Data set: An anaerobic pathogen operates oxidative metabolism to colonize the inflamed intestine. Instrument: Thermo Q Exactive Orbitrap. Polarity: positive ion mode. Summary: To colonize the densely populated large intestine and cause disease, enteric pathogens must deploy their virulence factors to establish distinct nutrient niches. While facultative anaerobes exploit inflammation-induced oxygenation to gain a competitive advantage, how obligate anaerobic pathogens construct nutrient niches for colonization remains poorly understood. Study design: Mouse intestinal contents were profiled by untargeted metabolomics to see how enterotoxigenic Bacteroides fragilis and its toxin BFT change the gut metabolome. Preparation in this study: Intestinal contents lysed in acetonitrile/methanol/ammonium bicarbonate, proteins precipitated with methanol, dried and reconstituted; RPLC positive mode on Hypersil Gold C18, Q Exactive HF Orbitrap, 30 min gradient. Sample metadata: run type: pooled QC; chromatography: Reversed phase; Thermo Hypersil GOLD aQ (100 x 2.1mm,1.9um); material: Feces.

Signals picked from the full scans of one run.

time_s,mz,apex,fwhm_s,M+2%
1470,141.959,1.3e6,3,-
1470,92.037,6.8e5,4,-
1470,90.526,9.0e5,5,-
1470,106.086,4.4e5,4,-
1471,89.507,1.7e6,2,-
1473,141.959,1.3e6,2,-
1473,106.086,4.2e5,4,-
1473,76.039,3.1e5,5,-
1473,158.003,7.3e5,18,-
1474,81.521,4.3e5,3,-
1475,110.522,3.2e5,3,-
1477,89.507,1.8e6,4,-
1477,141.959,1.3e6,4,-
1477,73.065,3.3e5,15,-
1478,90.526,8.6e5,6,-
1478,92.037,6.7e5,18,-
1478,102.034,5.7e5,8,-
1478,87.081,6.2e5,10,-
1479,97.969,3.2e5,3,-
1480,89.507,1.7e6,9,-
1480,141.959,1.4e6,3,-
1480,90.526,9.0e5,13,-
1480,99.055,6.9e5,13,-
1482,80.050,7.1e5,1,-
1482,97.969,3.4e5,4,-
1483,182.985,2.6e6,127,-
1483,102.034,6.2e5,5,-
1483,110.522,3.1e5,5,-
1483,83.061,1.5e6,14,-
1483,81.521,4.7e5,4,-
1484,141.959,1.4e6,4,-
1486,99.055,6.3e5,3,-
1487,141.959,1.4e6,2,-
1487,80.050,7.4e5,2,-
1488,89.507,1.7e6,5,-
1488,87.081,5.6e5,6,-
1488,97.969,3.3e5,5,-
1488,141.959,1.4e6,1,-
1488,99.056,5.7e5,2,-
1489,85.085,3.9e5,1,-
1489,81.521,4.1e5,4,-
1489,158.003,7.0e5,14,-
1489,102.034,4.7e5,7,-
1492,99.055,6.5e5,4,-
1492,134.081,5.6e5,47,-
1492,106.086,5.1e5,19,-
1493,85.085,3.7e5,1,-
1493,97.969,3.3e5,4,-
1493,89.507,1.6e6,1,-
1493,141.959,1.4e6,1,-
1493,130.966,3.1e5,5,-
1494,87.081,5.1e5,5,-
1494,141.959,1.5e6,4,-
1494,102.034,4.9e5,1,-
1494,154.990,1.4e6,99,-
1494,90.526,8.2e5,3,-
1494,137.988,4.6e5,96,-
1495,89.507,1.6e6,4,-
1495,80.050,6.7e5,9,-
1495,99.055,6.2e5,5,-
1495,134.081,5.5e5,5,-
1495,200.996,4.5e5,117,-
1495,81.521,3.9e5,3,-
1495,97.969,3.4e5,7,-
1495,130.966,3.3e5,3,-
1495,102.034,4.9e5,6,-
1497,90.526,8.1e5,3,-
1497,113.964,2.2e6,42,-
1497,83.061,1.4e6,6,-
1498,87.081,4.9e5,1,-
1498,89.507,1.6e6,1,-
1498,85.085,4.6e5,3,-
1499,99.055,6.1e5,3,-
1499,130.966,3.2e5,3,-
1500,141.959,1.5e6,5,-
1501,80.050,6.3e5,4,-
1501,99.055,6.2e5,3,-
1501,134.081,5.7e5,10,-
1501,81.521,4.2e5,8,-
1501,97.969,3.3e5,3,-
1501,102.034,4.1e5,2,-
1503,158.003,6.4e5,15,-
1503,130.966,3.6e5,6,-
1504,199.988,6.8e5,96,-
1504,92.037,4.5e5,38,-
1504,90.526,7.8e5,1,-
1505,102.034,4.8e5,4,-
1505,76.039,3.2e5,7,-
1505,99.056,4.7e5,1,-
1506,83.061,1.3e6,3,-
1506,80.050,6.1e5,4,-
1506,87.081,4.8e5,5,-
1506,186.956,4.6e5,122,-
1507,81.521,4.2e5,5,-
1507,89.507,1.6e6,8,-
1507,90.526,8.2e5,8,-
1507,73.065,3.1e5,4,-
1508,99.055,6.4e5,12,-
1508,106.086,5.5e5,16,-
1508,102.034,4.5e5,4,-
1509,87.081,4.5e5,8,-
1509,74.060,3.2e5,30,-
1509,141.959,1.4e6,7,-
1509,97.969,3.2e5,6,-
1509,118.086,2.4e6,48,-
1510,141.959,1.5e6,5,-
1510,81.521,3.6e5,3,-
1510,89.507,1.4e6,3,-
1511,85.085,4.1e5,1,-
1512,102.034,3.1e5,2,-
1513,81.521,3.7e5,4,-
1514,90.526,7.2e5,2,-
1514,102.034,3.9e5,4,-
1514,76.039,3.2e5,3,-
1516,141.959,1.5e6,5,-
1517,81.521,3.7e5,2,-
1517,90.526,7.9e5,4,-
1518,89.507,1.4e6,15,-
1518,99.055,5.8e5,3,-
1518,80.050,5.4e5,8,-
1518,81.521,3.6e5,3,-
1519,90.526,8.0e5,4,-
1519,87.081,4.6e5,2,-
1519,83.061,1.3e6,7,-
1520,99.055,6.3e5,3,-
1520,113.964,2.0e6,55,4
1520,158.961,1.9e6,47,-
1520,141.959,1.4e6,2,-
1520,97.969,3.2e5,7,-
1520,130.966,4.2e5,17,-
1521,81.521,3.4e5,3,-
1522,99.055,5.8e5,5,-
1523,83.061,1.2e6,2,-
1523,97.969,3.3e5,2,-
1523,85.085,3.9e5,2,-
1523,76.039,3.1e5,7,-
1524,81.521,3.7e5,6,-
1526,102.034,3.1e5,4,-
1527,134.081,5.9e5,25,-
1527,176.972,3.5e5,138,-
1527,97.969,3.2e5,3,-
1528,85.085,4.8e5,1,-
1529,90.526,7.3e5,5,-
1530,89.507,1.1e6,2,-
1530,130.966,3.9e5,9,-
1530,85.085,4.7e5,2,-
1532,85.085,4.8e5,3,-
1532,158.003,5.2e5,7,-
1533,83.061,1.1e6,46,-
1533,89.507,1.1e6,14,-
1533,81.521,3.4e5,4,-
1534,141.959,1.4e6,6,-
1536,106.086,6.1e5,8,-
1536,99.055,5.8e5,9,-
1536,171.993,4.9e5,127,-
1536,80.050,4.5e5,2,-
1536,130.966,4.1e5,6,-
1537,158.961,1.7e6,42,-
1537,81.521,3.4e5,4,-
1538,80.050,4.3e5,2,-
1539,141.959,1.3e6,1,-
1539,99.055,5.8e5,1,-
1539,99.531,3.3e5,25,-
1540,130.966,4.0e5,6,-
1540,102.034,3.2e5,2,-
1541,90.526,7.1e5,2,-
1541,99.055,5.8e5,4,-
1541,141.959,1.3e6,6,-
1542,80.050,4.2e5,1,-
1542,90.526,7.4e5,1,-
1543,87.081,3.5e5,4,-
1544,90.526,7.4e5,2,-
1544,80.050,4.3e5,14,-
1546,99.055,5.3e5,2,-
1546,130.966,4.0e5,4,-
1546,90.526,7.7e5,2,-
1546,158.003,5.6e5,30,-
1546,87.081,3.4e5,2,-
1546,141.959,1.3e6,2,-
1547,99.055,5.6e5,6,-
1547,81.521,3.2e5,6,-
1547,141.959,1.3e6,3,-
1548,89.507,9.4e5,2,-
1548,90.526,7.2e5,1,-
1548,87.081,3.4e5,3,-
1549,90.526,7.2e5,2,-
1549,130.966,4.0e5,2,-
1550,125.986,5.3e5,26,-
1551,141.959,1.3e6,2,-
1551,90.526,7.5e5,4,-
1551,106.086,6.9e5,6,-
1551,87.081,3.1e5,2,-
1551,130.966,3.6e5,1,-
1551,89.507,8.4e5,5,-
1552,87.081,3.3e5,3,-
1552,99.055,5.6e5,2,-
1553,141.959,1.3e6,2,-
1553,106.086,5.7e5,1,-
1555,90.526,7.4e5,1,-
1555,106.086,6.3e5,2,-
1556,130.966,3.8e5,5,-
1556,141.959,1.2e6,2,-
1556,162.998,5.7e5,26,-
1558,90.526,7.3e5,2,-
1558,99.055,5.5e5,4,-
1558,130.966,3.7e5,2,-
1558,141.959,1.2e6,3,-
1559,89.507,7.7e5,3,-
1559,141.959,1.3e6,3,-
1559,85.084,4.5e5,2,-
1559,130.966,3.6e5,2,-
1561,90.526,7.1e5,2,-
1561,89.507,7.4e5,4,-
1561,130.966,3.6e5,5,-
1561,81.521,3.1e5,3,-
1562,118.086,2.6e6,52,-
1562,134.081,6.4e5,35,-
1562,99.055,5.3e5,4,-
1562,141.959,1.2e6,3,-
1563,99.055,4.7e5,1,-
1563,85.085,4.5e5,1,-
1564,99.055,5.0e5,2,-
1564,85.085,4.9e5,5,-
1564,90.526,7.3e5,1,-
1565,106.086,6.0e5,2,-
1566,141.959,1.0e6,3,-
1566,90.526,7.1e5,2,-
1566,99.055,4.9e5,2,-
1566,106.086,6.9e5,10,-
1566,76.039,3.3e5,15,-
1567,139.982,3.8e5,25,-
1567,158.961,1.5e6,3,-
1568,130.966,3.9e5,5,-
1568,113.964,1.3e6,2,-
1568,99.055,5.1e5,1,-
1568,89.507,6.3e5,3,-
1568,85.085,4.9e5,5,-
1569,141.959,1.1e6,3,-
1569,158.003,5.9e5,11,-
1569,134.081,6.2e5,2,-
1570,139.982,3.9e5,6,-
1570,99.055,5.5e5,3,-
1570,80.050,3.2e5,2,-
1571,118.086,2.7e6,10,-
1571,106.086,7.1e5,8,-
1571,90.526,7.0e5,7,-
1571,89.507,5.6e5,5,-
1573,99.055,4.7e5,2,-
1574,130.966,3.7e5,5,-
1574,134.081,6.4e5,6,-
1575,162.998,7.0e5,15,-
1575,141.959,9.9e5,1,-
1575,85.085,4.9e5,5,-
1575,90.526,6.4e5,2,-
1576,113.964,1.3e6,1,-
1576,158.003,5.8e5,8,-
1577,99.055,5.0e5,3,-
1577,113.964,1.6e6,4,-
1577,158.961,1.5e6,10,-
1577,141.959,1.3e6,3,-
1577,89.507,7.5e5,3,-
1577,90.526,6.8e5,2,-
1577,130.966,3.9e5,4,-
1578,134.081,5.9e5,2,-
1578,106.086,6.7e5,5,-
1578,158.961,1.5e6,2,-
1578,85.085,5.0e5,3,-
1580,118.086,2.6e6,4,-
1580,90.526,6.7e5,2,-
1580,134.081,6.4e5,2,-
1580,99.055,5.1e5,8,-
1581,130.966,3.6e5,2,-
1581,90.526,7.2e5,5,-
1581,110.020,6.8e5,2,-
1581,134.081,5.9e5,1,-
1582,141.959,1.0e6,4,-
1582,85.085,5.1e5,6,-
1583,134.081,6.3e5,3,-
1583,89.507,5.0e5,1,-
1583,118.086,2.6e6,1,-
1583,158.961,1.4e6,5,-
1583,110.020,7.7e5,1,-
1583,130.966,3.8e5,7,-
1584,82.538,3.1e5,12,-
1584,89.507,5.2e5,1,-
1584,85.085,4.6e5,1,-
1585,89.507,4.9e5,1,-
1585,162.998,7.8e5,18,-
1585,85.084,4.7e5,1,-
1586,85.085,4.9e5,1,-
1587,110.020,7.1e5,4,-
1587,89.507,5.8e5,6,-
1587,85.085,5.0e5,6,-
1587,76.039,3.3e5,10,-
1587,141.959,1.1e6,3,-
1587,99.055,4.5e5,2,-
1589,130.966,3.6e5,3,-
1589,90.526,6.2e5,1,-
1590,90.526,7.3e5,4,-
1590,141.959,1.1e6,3,-
1590,106.086,7.2e5,12,-
1590,110.020,6.1e5,2,-
1591,83.061,6.7e5,13,-
1591,125.986,5.2e5,38,-
1591,85.085,4.8e5,4,-
1592,130.966,3.7e5,1,-
1592,134.081,6.2e5,1,-
1592,99.055,5.0e5,2,-
1592,139.982,4.9e5,18,-
1592,141.959,1.1e6,2,-
1592,89.507,4.4e5,1,-
1593,110.020,5.9e5,3,-
1593,139.982,4.7e5,1,-
1594,118.086,2.7e6,1,-
1594,130.966,3.6e5,3,-
1595,99.055,5.0e5,2,-
1595,85.085,4.3e5,2,-
1595,106.086,7.2e5,2,-
1596,134.081,6.5e5,7,-
1596,90.526,6.4e5,7,-
1596,99.055,4.9e5,3,-
1596,141.959,1.2e6,4,-
1596,106.086,7.5e5,3,-
1596,130.966,3.8e5,2,-
1597,89.507,5.3e5,2,-
1597,85.085,4.3e5,1,-
1597,110.020,6.2e5,4,-
1597,76.039,3.3e5,4,-
1597,118.086,2.6e6,1,-
1597,98.512,2.1e6,19,-
1598,113.964,1.5e6,1,-
1598,139.982,5.2e5,5,-
1598,130.966,3.9e5,2,-
1598,99.055,4.8e5,1,-
1598,85.085,4.4e5,1,-
1598,76.039,3.3e5,7,-
1598,89.507,6.1e5,1,-
1599,99.055,4.7e5,1,-
1599,85.085,4.0e5,2,-
1599,110.020,7.2e5,2,-
1600,99.055,4.8e5,1,-
1600,130.966,4.4e5,1,-
1600,158.961,1.5e6,19,-
1600,89.507,8.0e5,2,-
1600,74.096,3.7e5,2,-
1600,82.538,3.3e5,6,-
1600,97.969,3.3e5,2,-
1601,113.964,2.6e6,7,-
1601,141.959,2.2e6,6,-
1601,110.020,1.1e6,2,-
1601,162.998,7.7e5,13,-
1601,134.081,6.1e5,2,-
1602,130.966,3.6e5,1,-
1602,139.982,5.7e5,7,-
1602,85.085,3.8e5,3,-
1603,158.003,4.9e5,3,-
1603,99.055,4.9e5,3,-
1603,118.086,2.7e6,7,-
1603,141.959,1.2e6,1,-
1603,134.081,6.8e5,6,-
1603,90.526,6.4e5,1,-
1604,85.085,3.8e5,2,-
1604,130.966,3.7e5,3,-
1604,83.061,5.4e5,1,-
1604,99.055,4.9e5,3,-
1605,118.086,2.7e6,1,-
1605,158.961,1.4e6,1,-
1605,158.003,4.7e5,1,-
1605,110.020,4.7e5,3,-
1605,89.507,4.4e5,4,-
1606,83.061,5.7e5,9,-
1606,158.003,4.8e5,13,-
1607,90.526,6.3e5,4,-
1607,99.055,4.8e5,1,-
1608,141.959,1.2e6,3,-
1608,110.020,4.1e5,2,-
1608,162.998,7.3e5,20,-
1608,134.081,6.5e5,2,-
1608,85.085,4.1e5,1,-
1609,130.966,3.9e5,1,-
1609,90.526,6.1e5,1,-
1609,99.056,4.3e5,2,-
1610,110.020,3.5e5,1,-
1610,134.081,6.7e5,2,-
1610,89.507,3.5e5,3,-
1611,130.966,4.1e5,2,-
1611,158.961,1.4e6,9,-
1611,110.020,3.3e5,1,-
1611,141.959,1.2e6,5,-
1612,85.085,3.6e5,2,-
1612,125.986,4.3e5,5,-
1613,110.020,3.4e5,3,-
1613,99.055,5.0e5,4,-
1613,85.085,3.8e5,1,-
1613,90.526,6.1e5,2,-
1613,134.081,7.1e5,2,-
1613,130.966,4.0e5,5,-
1614,134.081,6.8e5,2,-
1614,83.061,5.5e5,2,-
1615,141.959,1.2e6,2,-
